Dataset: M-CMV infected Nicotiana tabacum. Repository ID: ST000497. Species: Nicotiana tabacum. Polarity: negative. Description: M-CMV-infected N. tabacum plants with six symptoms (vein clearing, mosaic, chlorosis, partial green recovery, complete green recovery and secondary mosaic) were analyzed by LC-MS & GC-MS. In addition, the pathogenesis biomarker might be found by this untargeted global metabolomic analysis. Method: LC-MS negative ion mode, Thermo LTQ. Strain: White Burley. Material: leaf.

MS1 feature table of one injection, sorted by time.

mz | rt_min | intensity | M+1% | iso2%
780.6 | 5.47 | 3.1e3 | - | -
900.6 | 5.47 | 2.3e3 | 66 | -
952.7 | 5.48 | 3.6e3 | - | -
794.7 | 5.48 | 3.6e3 | - | -
956.4 | 5.48 | 3.6e3 | - | -
951.4 | 5.48 | 2.6e3 | - | -
796.6 | 5.48 | 2.3e3 | - | -
897.4 | 5.48 | 2.0e3 | - | -
969.6 | 5.48 | 1.9e3 | - | -
889.5 | 5.48 | 1.8e3 | - | -
705.8 | 5.48 | 1.7e3 | - | -
906.8 | 5.48 | 1.6e3 | - | -
679.4 | 5.48 | 1.3e3 | - | -
783.7 | 5.49 | 5.7e3 | 60 | -
860.4 | 5.49 | 5.5e3 | - | -
611.4 | 5.49 | 5.5e3 | - | -
349.4 | 5.49 | 4.1e3 | - | -
114.1 | 5.49 | 3.6e3 | - | -
891.4 | 5.49 | 2.8e3 | - | -
838.8 | 5.49 | 2.6e3 | - | -
521.6 | 5.49 | 2.4e3 | - | -
770.7 | 5.49 | 2.2e3 | - | -
599.4 | 5.49 | 2.0e3 | - | -
391.4 | 5.49 | 1.9e3 | - | -
924.8 | 5.49 | 1.7e3 | - | -
191.2 | 5.49 | 1.2e3 | - | -
613.5 | 5.49 | 6.8e3 | - | -
655.7 | 5.49 | 5.8e3 | - | -
370.5 | 5.49 | 4.3e3 | - | -
712.7 | 5.49 | 3.6e3 | - | -
892.5 | 5.49 | 3.5e3 | - | -
657.6 | 5.49 | 2.4e3 | - | -
851.7 | 5.49 | 2.4e3 | - | -
854.7 | 5.49 | 2.0e3 | - | -
432.5 | 5.49 | 1.6e3 | - | -
495.4 | 5.50 | 7.1e3 | - | -
291.4 | 5.50 | 5.7e3 | - | -
983.4 | 5.50 | 4.5e3 | 41 | -
336.7 | 5.50 | 3.4e3 | - | -
429.4 | 5.50 | 3.1e3 | - | -
